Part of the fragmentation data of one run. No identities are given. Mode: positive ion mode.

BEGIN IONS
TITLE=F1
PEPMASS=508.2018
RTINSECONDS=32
120.0799 999
121.0819 65
131.0511 40
149.0604 96
166.0858 996
167.0879 103
END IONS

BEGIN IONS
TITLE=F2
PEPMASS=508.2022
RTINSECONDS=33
120.0806 987
121.0833 92
149.0580 62
166.0854 999
167.0898 217
169.1003 45
311.0774 63
END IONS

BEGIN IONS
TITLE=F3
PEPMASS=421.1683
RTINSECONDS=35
242.0984 226
419.1511 273
421.1689 999
END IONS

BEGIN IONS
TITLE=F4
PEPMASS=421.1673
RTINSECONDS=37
181.0716 98
242.0993 813
242.1865 37
243.1015 72
403.1025 116
419.1519 297
421.1670 999
END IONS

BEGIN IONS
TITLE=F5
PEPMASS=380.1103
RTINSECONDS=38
138.0657 163
181.0714 999
182.0739 94
202.0448 51
203.0533 749
204.0579 53
221.0638 158
237.0289 122
255.0415 218
273.0507 547
274.0508 61
END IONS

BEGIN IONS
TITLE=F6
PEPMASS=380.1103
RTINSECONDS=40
138.0654 144
181.0720 999
182.0752 99
203.0531 691
221.0645 199
237.0284 88
255.0389 204
273.0508 498
274.0534 45
END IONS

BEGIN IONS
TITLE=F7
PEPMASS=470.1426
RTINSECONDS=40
138.0657 94
181.0715 999
182.0736 94
237.0295 55
255.0377 90
273.0509 292
274.0555 42
289.1261 56
399.0818 81
417.0928 424
418.0968 100
435.1059 59
END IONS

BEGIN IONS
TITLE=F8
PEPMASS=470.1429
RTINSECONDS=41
138.0650 89
181.0713 999
182.0738 91
237.0300 44
255.0386 80
273.0492 303
399.0838 84
417.0947 364
418.0956 72
435.1023 53
END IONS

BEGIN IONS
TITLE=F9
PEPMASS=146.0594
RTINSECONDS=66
91.0535 59
104.0480 45
105.0450 137
117.0559 60
118.0614 110
128.0520 61
146.0589 999
END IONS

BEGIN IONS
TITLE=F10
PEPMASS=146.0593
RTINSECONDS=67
91.0526 112
95.0484 84
104.0491 59
105.0437 123
117.0572 102
118.0628 52
128.0504 41
129.0451 32
146.0598 999
END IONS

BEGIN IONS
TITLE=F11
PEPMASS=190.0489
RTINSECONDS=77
89.0373 76
116.0494 131
144.0462 150
162.0555 999
163.0568 53
END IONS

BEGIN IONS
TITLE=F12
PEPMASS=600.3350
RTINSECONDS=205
169.1340 47
197.1275 91
328.2173 72
389.1777 54
435.1838 505
436.1909 100
437.1823 56
449.0865 66
598.2475 999
END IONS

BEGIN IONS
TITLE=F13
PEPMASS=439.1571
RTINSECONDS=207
85.0289 106
120.0803 67
127.0383 126
145.0490 122
307.1104 51
437.2344 176
439.1550 999
END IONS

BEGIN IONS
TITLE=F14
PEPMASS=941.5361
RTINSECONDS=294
136.0743 494
169.1333 224
181.0957 351
211.1441 248
231.1709 264
258.1082 195
275.1007 203
292.1290 999
421.1729 884
441.3092 430
730.3812 322
730.9518 217
826.4587 184
941.5355 964
END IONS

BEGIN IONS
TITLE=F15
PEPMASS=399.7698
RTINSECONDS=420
86.0969 101
124.9999 82
163.0148 243
184.0755 91
198.9671 62
313.2040 111
321.2101 165
322.2144 61
331.2136 251
332.2251 45
339.2202 999
340.2239 206
357.2300 436
358.2324 117
END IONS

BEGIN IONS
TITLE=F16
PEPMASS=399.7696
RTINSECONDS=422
86.0968 99
124.9990 224
163.0146 227
181.0279 49
184.0708 87
313.2006 102
321.2119 151
331.2146 233
332.2219 62
339.2202 999
340.2278 164
357.2309 530
358.2339 108
379.3139 48
END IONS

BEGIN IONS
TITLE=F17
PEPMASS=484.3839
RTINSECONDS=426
98.9833 70
155.0085 139
173.0220 63
313.2735 999
314.2767 155
END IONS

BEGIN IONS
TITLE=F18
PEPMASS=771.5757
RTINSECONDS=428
146.9820 163
184.0721 999
185.0783 87
341.3077 52
478.3222 69
504.3381 93
577.5165 89
599.5080 78
627.5385 249
628.5428 149
629.5424 59
723.4948 83
760.5847 153
761.5928 44
END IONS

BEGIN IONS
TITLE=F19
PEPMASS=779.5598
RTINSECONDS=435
146.9811 999
184.0746 340
387.2877 74
478.3316 190
504.3437 315
577.5189 530
578.5200 202
599.5020 847
600.5082 204
637.5558 381
638.5560 172
723.4937 816
724.5004 298
779.5623 121
END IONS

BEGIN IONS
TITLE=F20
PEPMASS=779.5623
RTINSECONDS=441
86.0970 118
146.9819 999
184.0724 221
478.3315 173
504.3474 272
577.5219 519
578.5225 174
599.4997 870
600.5068 267
637.5548 383
638.5603 137
723.4944 884
724.4971 269
779.5594 96
END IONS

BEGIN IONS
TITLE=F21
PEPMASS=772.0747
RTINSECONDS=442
146.9797 99
184.0729 999
504.3440 43
577.5165 44
599.4995 56
627.5308 97
628.5521 48
723.4938 91
760.5830 115
761.5862 48
END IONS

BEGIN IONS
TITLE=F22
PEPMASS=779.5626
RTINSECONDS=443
86.0956 92
146.9806 999
184.0736 220
478.3273 189
504.3441 226
577.5181 472
578.5215 114
599.5021 769
600.5031 187
637.5537 412
638.5649 141
723.4935 811
724.4974 307
779.5590 120
END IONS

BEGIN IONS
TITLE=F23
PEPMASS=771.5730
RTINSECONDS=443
146.9806 141
184.0726 999
185.0788 63
341.3055 84
478.3287 66
504.3427 42
577.5209 53
599.4966 95
627.5350 136
628.5382 102
723.4894 109
724.5024 47
760.5819 160
761.5847 79
END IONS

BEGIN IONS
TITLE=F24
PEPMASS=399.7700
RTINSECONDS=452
86.0956 81
124.9983 138
163.0145 217
184.0717 95
313.2051 113
321.2096 194
331.2151 282
332.2184 54
339.2208 999
340.2237 197
341.2210 45
343.2142 44
357.2314 522
358.2315 73
END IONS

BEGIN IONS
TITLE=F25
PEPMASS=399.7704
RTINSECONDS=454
86.0954 51
124.9991 95
163.0142 157
184.0729 105
313.2016 80
321.2110 111
331.2161 215
332.2218 57
339.2205 999
340.2224 198
357.2315 372
358.2329 87
END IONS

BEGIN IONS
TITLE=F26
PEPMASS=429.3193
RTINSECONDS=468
163.0146 60
339.2264 110
340.2279 47
419.2595 54
429.3192 999
END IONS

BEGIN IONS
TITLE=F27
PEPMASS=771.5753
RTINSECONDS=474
146.9818 104
184.0726 999
185.0770 60
478.3312 44
504.3458 78
577.5159 59
599.5016 89
627.5350 57
628.5385 44
723.4938 83
724.4942 52
760.5887 154
761.5829 77
762.5999 41
END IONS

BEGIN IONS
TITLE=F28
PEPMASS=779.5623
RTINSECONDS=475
146.9810 999
184.0719 166
478.3313 91
504.3463 116
505.3457 61
577.5194 476
578.5229 143
599.5005 637
600.5035 204
637.5562 253
638.5599 83
723.4932 777
724.4988 224
779.5542 76
END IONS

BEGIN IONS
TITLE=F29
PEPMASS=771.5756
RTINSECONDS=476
146.9812 134
184.0727 999
185.0767 43
504.3413 54
577.5186 65
599.5038 61
627.5354 49
723.4957 91
724.4970 50
760.5875 129
761.5892 74
END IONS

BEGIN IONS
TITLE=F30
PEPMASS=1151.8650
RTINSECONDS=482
146.9818 63
184.0732 999
185.0763 65
599.4934 49
723.4896 138
724.4973 72
760.5847 487
761.5868 219
762.5921 53
782.5664 608
783.5710 252
784.5756 57
END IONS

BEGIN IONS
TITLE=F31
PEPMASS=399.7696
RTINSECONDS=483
86.0952 59
124.9985 131
163.0153 235
184.0724 114
216.9781 40
313.2039 125
321.2112 190
331.2157 222
332.2154 50
339.2214 999
340.2250 183
341.2260 46
357.2310 420
358.2329 67
END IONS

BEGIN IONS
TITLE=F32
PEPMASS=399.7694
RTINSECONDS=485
86.0951 91
124.9989 104
163.0149 165
184.0731 76
313.2061 75
321.2115 149
331.2164 210
332.2184 69
339.2204 999
340.2229 186
357.2313 489
358.2304 68
END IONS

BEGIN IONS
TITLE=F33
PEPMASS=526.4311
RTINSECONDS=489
89.0584 611
133.0867 999
134.0883 233
177.1081 701
184.0719 352
327.2017 366
478.3223 259
END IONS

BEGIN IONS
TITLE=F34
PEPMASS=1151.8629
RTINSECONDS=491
146.9808 121
184.0728 999
185.0753 75
599.5002 85
723.4961 216
724.4963 95
760.5829 551
761.5911 248
762.6005 58
782.5673 749
783.5732 308
784.5709 91
END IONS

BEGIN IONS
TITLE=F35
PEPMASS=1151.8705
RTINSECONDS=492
146.9805 47
184.0727 999
185.0755 68
599.5007 83
723.4943 160
724.5000 80
760.5850 481
761.5897 225
762.5874 47
782.5684 618
783.5699 317
784.5656 68
END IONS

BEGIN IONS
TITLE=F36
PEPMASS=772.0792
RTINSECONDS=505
146.9810 108
184.0730 999
185.0756 48
577.5184 47
599.5019 67
723.4965 99
760.5870 120
761.5863 51
END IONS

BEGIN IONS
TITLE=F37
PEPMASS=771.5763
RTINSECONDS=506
146.9818 101
184.0733 999
185.0757 57
504.3410 46
577.5200 47
599.5015 70
723.4903 90
760.5888 101
761.5875 60
END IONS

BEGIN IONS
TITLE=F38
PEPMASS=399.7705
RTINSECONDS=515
86.0958 117
124.9980 184
163.0149 185
184.0734 96
313.2037 107
321.2113 182
322.2080 64
331.2141 287
332.2169 72
339.2204 999
340.2235 241
357.2328 483
358.2324 95
END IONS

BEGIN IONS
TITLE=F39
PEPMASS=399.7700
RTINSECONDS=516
86.0971 109
124.9979 113
163.0151 226
184.0729 74
198.9689 47
283.2678 48
313.2087 115
321.2125 167
331.2143 199
339.2211 999
340.2240 217
349.2246 63
357.2302 538
358.2328 124
END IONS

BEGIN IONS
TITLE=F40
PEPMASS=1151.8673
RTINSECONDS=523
146.9821 111
184.0726 999
185.0757 48
599.4962 63
723.4962 174
724.4973 55
760.5859 456
761.5892 185
762.5904 62
782.5681 540
783.5696 232
784.5707 50
END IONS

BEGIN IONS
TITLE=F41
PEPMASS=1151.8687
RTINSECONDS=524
146.9809 123
184.0727 999
185.0746 78
599.5031 99
723.4885 161
724.4945 75
760.5864 501
761.5891 229
762.5916 63
782.5666 620
783.5703 309
784.5710 77
END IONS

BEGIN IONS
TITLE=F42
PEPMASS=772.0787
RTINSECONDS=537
146.9809 117
184.0733 999
185.0757 52
577.5227 58
599.5006 59
629.5510 77
723.4955 81
724.4976 49
760.5819 111
761.5886 64
END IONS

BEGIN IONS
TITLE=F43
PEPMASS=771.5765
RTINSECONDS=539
146.9807 125
184.0725 999
185.0746 52
577.5176 50
599.5001 60
627.5343 49
629.5489 94
723.4908 71
760.5849 121
761.5895 54
END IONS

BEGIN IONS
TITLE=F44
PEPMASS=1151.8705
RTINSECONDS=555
146.9810 86
184.0729 999
185.0760 54
599.5001 75
723.4915 182
724.4968 56
760.5846 493
761.5879 216
762.5903 69
782.5657 652
783.5707 288
784.5718 70
END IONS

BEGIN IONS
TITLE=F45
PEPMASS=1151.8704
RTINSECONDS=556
146.9807 59
184.0730 999
185.0750 54
599.5015 75
723.4960 179
724.4974 69
760.5850 530
761.5873 237
762.5928 66
782.5673 699
783.5707 306
784.5734 67
END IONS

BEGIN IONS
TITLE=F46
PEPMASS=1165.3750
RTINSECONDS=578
146.9802 102
184.0729 999
599.5007 66
723.4924 145
724.5006 77
749.5143 65
760.5834 415
761.5931 167
782.5686 649
783.5731 295
784.5745 81
786.6025 152
808.5826 202
809.5835 92
END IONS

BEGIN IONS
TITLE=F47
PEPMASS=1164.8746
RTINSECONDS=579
146.9822 117
184.0728 999
185.0733 58
723.4916 110
724.4974 76
760.5864 354
761.5880 169
782.5671 600
783.5696 267
784.5719 78
786.6002 154
787.6044 63
808.5804 185
809.5891 62
END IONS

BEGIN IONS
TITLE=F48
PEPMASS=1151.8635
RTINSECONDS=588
146.9815 87
184.0729 999
185.0752 50
599.5044 55
723.4913 156
724.4969 63
760.5860 550
761.5916 195
762.5898 47
782.5660 582
783.5698 250
784.5720 83
808.5786 47
END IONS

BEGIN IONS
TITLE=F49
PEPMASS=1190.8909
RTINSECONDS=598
146.9812 90
184.0727 999
185.0765 47
603.5318 45
625.5181 98
749.5099 209
750.5153 73
782.5692 40
786.6002 552
787.6045 247
788.6127 69
808.5829 791
809.5863 389
810.5917 99
END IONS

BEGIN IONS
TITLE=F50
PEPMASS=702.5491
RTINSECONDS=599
135.1158 47
184.0733 999
185.0782 45
279.2702 72
311.2543 41
339.2898 760
340.2935 178
364.2627 59
561.5265 76
563.5404 42
END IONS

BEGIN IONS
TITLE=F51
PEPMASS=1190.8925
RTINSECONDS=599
146.9808 71
184.0732 999
185.0754 64
625.5154 84
749.5097 184
750.5092 66
786.6022 506
787.6062 219
788.6044 57
808.5839 703
809.5867 341
810.5941 85
END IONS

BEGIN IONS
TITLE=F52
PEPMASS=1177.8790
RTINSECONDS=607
146.9804 67
184.0735 999
625.5159 62
749.5104 86
750.5194 54
760.5828 143
761.5885 73
782.5668 250
783.5707 93
786.6042 300
787.6020 156
808.5863 413
809.5844 171
810.5934 54
END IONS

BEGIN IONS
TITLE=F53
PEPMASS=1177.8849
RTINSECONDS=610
146.9810 82
184.0726 999
185.0766 58
625.5129 65
723.4927 61
749.5083 81
760.5856 136
761.5927 75
782.5690 172
783.5711 68
786.6012 251
787.6058 131
808.5815 344
809.5860 185
END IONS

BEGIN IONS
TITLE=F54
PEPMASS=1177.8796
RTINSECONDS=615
146.9818 99
184.0729 999
185.0762 81
625.5195 55
723.4941 59
749.5086 108
760.5869 203
782.5638 240
783.5667 109
786.6023 355
787.6037 163
808.5811 453
809.5853 198
810.5894 72
END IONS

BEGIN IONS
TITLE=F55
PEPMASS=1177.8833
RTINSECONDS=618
146.9809 77
184.0729 999
625.5143 69
723.4944 53
749.5140 113
760.5868 149
761.5870 69
782.5694 180
783.5713 88
786.6034 278
787.6079 113
808.5828 412
809.5891 149
810.5934 44
END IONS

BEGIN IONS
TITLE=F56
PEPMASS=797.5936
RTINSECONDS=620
146.9812 103
184.0729 999
185.0762 49
603.5346 50
625.5195 62
655.5657 128
656.5707 56
749.5112 79
750.5162 41
786.6011 95
787.6021 45
END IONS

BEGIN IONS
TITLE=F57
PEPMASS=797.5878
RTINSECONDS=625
146.9806 85
184.0726 999
185.0772 82
625.5210 98
626.5198 42
655.5640 106
656.5668 40
749.5090 104
750.5173 41
786.5994 138
787.6019 66
END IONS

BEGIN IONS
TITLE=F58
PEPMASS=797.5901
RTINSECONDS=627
146.9801 82
184.0725 999
185.0758 61
625.5161 90
655.5642 99
656.5703 57
749.5087 106
786.5991 107
787.6017 50
END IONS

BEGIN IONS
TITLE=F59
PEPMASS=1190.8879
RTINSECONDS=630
146.9810 82
184.0729 999
185.0748 50
625.5184 90
749.5090 159
750.5137 78
786.6021 540
787.6057 249
788.6067 56
808.5828 746
809.5871 292
810.5880 91
END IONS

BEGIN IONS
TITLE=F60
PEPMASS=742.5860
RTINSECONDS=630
184.0726 786
262.2525 925
263.2532 143
280.2621 177
306.2811 83
544.5041 240
545.5074 95
562.5145 143
598.4902 150
599.5052 69
603.5323 999
604.5370 306
605.5456 85
724.5636 79
END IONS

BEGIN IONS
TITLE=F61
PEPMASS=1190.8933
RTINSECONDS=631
146.9817 85
184.0727 999
185.0757 54
625.5155 106
749.5092 158
750.5149 63
786.5995 509
787.6036 215
788.6115 55
808.5838 636
809.5870 297
810.5906 67
END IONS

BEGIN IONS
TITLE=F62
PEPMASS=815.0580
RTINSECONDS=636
184.0728 999
185.0748 65
502.3291 104
506.3593 67
812.6144 112
END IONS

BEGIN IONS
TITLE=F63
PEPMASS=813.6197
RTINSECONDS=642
146.9805 211
184.0728 999
185.0758 57
502.3291 127
506.3607 73
604.5381 65
605.5427 48
626.5197 106
627.5230 98
750.5116 66
751.5164 113
809.5869 111
810.5917 259
811.5931 60
END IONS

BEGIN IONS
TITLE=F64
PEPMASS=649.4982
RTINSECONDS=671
252.2715 41
264.2672 376
265.2687 43
282.2751 63
293.2066 95
321.2406 98
419.2819 91
559.4305 101
632.6403 52
647.4872 999
649.4998 367
END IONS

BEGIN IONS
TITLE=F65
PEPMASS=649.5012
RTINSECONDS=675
252.2687 157
264.2681 999
265.2711 182
282.2793 184
293.2030 42
559.4348 51
632.6359 120
633.6375 55
647.4861 500
649.5005 218
END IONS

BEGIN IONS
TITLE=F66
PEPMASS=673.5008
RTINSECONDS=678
184.0747 186
264.2680 90
265.1762 82
292.2981 45
293.2103 35
319.2258 111
320.2276 45
355.2825 46
383.3127 35
445.2954 41
585.4503 39
587.4713 34
673.5010 999
END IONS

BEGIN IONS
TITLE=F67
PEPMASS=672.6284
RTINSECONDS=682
184.0737 21
211.2038 17
291.1944 15
293.2065 21
319.2252 38
321.2443 17
355.2808 34
383.3178 23
445.2997 24
447.3023 18
547.4731 15
585.4548 23
587.4652 22
672.6273 999
END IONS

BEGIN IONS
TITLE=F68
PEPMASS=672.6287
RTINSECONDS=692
184.0701 22
291.1957 22
293.2013 14
319.2285 21
321.2395 36
559.4543 16
670.4568 15
672.6255 999
END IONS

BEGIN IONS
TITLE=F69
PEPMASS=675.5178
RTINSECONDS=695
184.0722 176
293.2108 104
321.2394 131
355.2811 53
377.2634 28
383.3104 51
419.2848 29
447.3115 53
559.4324 45
587.4668 74
672.6238 476
673.5024 164
673.6294 190
675.5191 999
END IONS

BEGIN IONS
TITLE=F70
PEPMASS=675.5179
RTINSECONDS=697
184.0736 74
293.2072 59
321.2393 136
323.2539 22
355.2841 66
383.3163 41
419.2634 21
447.3049 52
587.4644 80
588.4672 32
672.6264 134
673.5066 53
673.6323 71
675.5179 999
END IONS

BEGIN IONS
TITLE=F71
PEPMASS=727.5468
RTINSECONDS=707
685.4345 999
686.4376 398
687.4442 92
727.5458 113
END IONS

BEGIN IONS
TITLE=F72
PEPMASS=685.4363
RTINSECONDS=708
685.4360 999
END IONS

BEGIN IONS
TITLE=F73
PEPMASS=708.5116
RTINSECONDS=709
439.2017 100
495.2659 609
496.2715 180
551.3295 905
552.3329 368
553.3369 74
607.3912 999
608.3969 374
609.3970 63
663.4524 977
664.4557 444
665.4606 149
END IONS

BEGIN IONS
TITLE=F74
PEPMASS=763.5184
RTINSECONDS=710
101.0704 999
102.0726 79
120.9647 73
164.0082 146
184.0731 576
605.5493 110
627.5308 117
725.5107 70
END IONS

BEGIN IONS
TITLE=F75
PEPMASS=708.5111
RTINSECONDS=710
439.2077 156
495.2661 635
496.2702 245
551.3301 847
552.3326 454
553.3289 63
577.4616 86
607.3898 999
608.3984 411
609.4022 67
663.4515 744
664.4556 417
665.4577 75
705.5509 101
END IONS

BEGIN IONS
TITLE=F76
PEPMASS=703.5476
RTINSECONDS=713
293.2063 87
319.2218 79
321.2401 49
383.3165 69
409.3290 34
447.3055 60
613.4750 32
615.4956 52
701.5315 748
703.5471 999
END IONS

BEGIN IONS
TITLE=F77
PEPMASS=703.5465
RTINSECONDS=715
293.2066 84
319.2242 69
321.2401 36
383.3246 42
409.3346 43
447.3114 38
613.4807 77
614.4779 34
615.4936 49
701.5303 833
703.5494 999
END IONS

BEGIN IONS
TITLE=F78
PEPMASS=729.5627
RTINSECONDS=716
319.2214 83
321.2387 51
409.3297 45
445.2906 54
589.5540 139
590.5607 51
639.4965 43
641.5220 44
685.4338 120
686.4299 64
727.4720 50
727.5479 762
729.5623 999
END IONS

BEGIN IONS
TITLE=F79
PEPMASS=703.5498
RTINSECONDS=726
99.0789 24
146.9840 29
293.2079 41
321.2401 108
323.2671 31
383.3193 55
394.2320 32
475.3427 71
559.4390 25
587.4668 117
701.5334 260
703.5475 999
END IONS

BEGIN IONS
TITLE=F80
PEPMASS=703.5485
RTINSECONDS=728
293.2066 104
321.2379 60
383.3113 31
447.3065 72
475.3348 40
533.4090 21
559.4346 28
565.4717 26
587.4691 67
589.4799 19
615.5012 26
690.1296 25
701.5294 110
703.5487 999
END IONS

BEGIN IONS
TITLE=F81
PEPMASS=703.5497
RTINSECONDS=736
293.2095 39
321.2395 140
322.2454 20
323.2556 21
383.3176 68
411.3477 19
419.2779 20
447.3057 58
449.3233 30
587.4650 20
615.4944 54
616.4936 25
701.5233 21
703.5485 999
END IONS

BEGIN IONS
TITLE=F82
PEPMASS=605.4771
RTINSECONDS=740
127.1108 66
268.2994 94
355.2826 112
383.3216 73
384.3253 37
405.2981 46
411.3445 113
439.3796 106
461.3592 47
605.4769 999
END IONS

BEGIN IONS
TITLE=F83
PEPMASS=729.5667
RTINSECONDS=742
319.2241 94
320.2306 27
321.2413 121
409.3269 80
410.3326 24
411.3364 22
447.3092 27
449.3214 31
589.5562 43
613.4860 35
621.5370 23
641.5187 45
643.5276 44
729.5646 999
END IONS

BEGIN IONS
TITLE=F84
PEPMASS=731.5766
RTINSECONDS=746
319.2218 37
322.2479 21
323.2577 34
409.3301 29
431.3112 25
449.3247 25
475.3353 20
589.5557 52
590.5579 29
643.5175 26
644.5314 22
729.5635 485
731.5776 999
END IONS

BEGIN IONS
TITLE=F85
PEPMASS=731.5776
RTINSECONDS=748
184.0731 48
319.2248 102
321.2424 57
411.3409 56
437.3686 35
445.2912 42
447.3042 46
449.3230 40
589.5571 87
615.4856 46
641.5095 49
729.5631 808
731.5789 999
END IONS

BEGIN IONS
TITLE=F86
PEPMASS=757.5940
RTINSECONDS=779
184.0727 539
185.0746 40
319.2165 38
321.2352 71
437.3625 68
475.3415 37
641.5060 34
642.5123 42
686.6445 68
687.6403 34
711.5186 36
755.4464 49
755.5894 39
757.5974 999
END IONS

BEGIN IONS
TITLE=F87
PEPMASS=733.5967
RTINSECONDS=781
184.0719 39
321.2410 99
323.2514 51
411.3495 44
447.3200 28
477.3594 51
589.4958 25
589.5551 72
616.4897 24
617.5046 37
643.5167 24
730.5701 59
731.5792 528
733.5947 999
END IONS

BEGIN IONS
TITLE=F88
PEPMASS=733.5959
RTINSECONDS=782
184.0754 25
321.2378 64
322.2414 39
323.2609 25
411.3414 43
433.3269 28
447.3065 31
589.5517 65
590.5607 25
617.5095 68
730.5653 27
731.5012 34
731.5803 573
733.5963 999
END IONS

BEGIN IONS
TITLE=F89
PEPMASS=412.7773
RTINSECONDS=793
86.0965 72
124.9977 67
163.0144 135
172.9517 58
184.0717 61
210.9655 42
228.9794 64
319.1931 200
337.2051 999
338.2084 181
339.2176 68
341.2355 83
355.2138 155
359.2489 83
END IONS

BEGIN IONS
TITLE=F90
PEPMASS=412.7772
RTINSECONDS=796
86.0959 60
124.9988 115
154.9421 55
163.0164 111
184.0715 65
228.9806 67
319.1942 195
337.2047 999
338.2090 151
339.2161 109
341.2352 84
342.2392 47
355.2170 170
359.2432 134
END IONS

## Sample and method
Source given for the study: food fermentation metagenome
Mass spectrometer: maXis
Preparation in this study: Standard ethanol extraction of foods; C18 reversed-phase UHPLC on Bruker maXis Impact QTOF, positive polarity data-dependent MS/MS.
Method: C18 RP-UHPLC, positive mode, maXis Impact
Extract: ethanol
Dataset: GFOP - Food - Plate6 chocolate tea egg
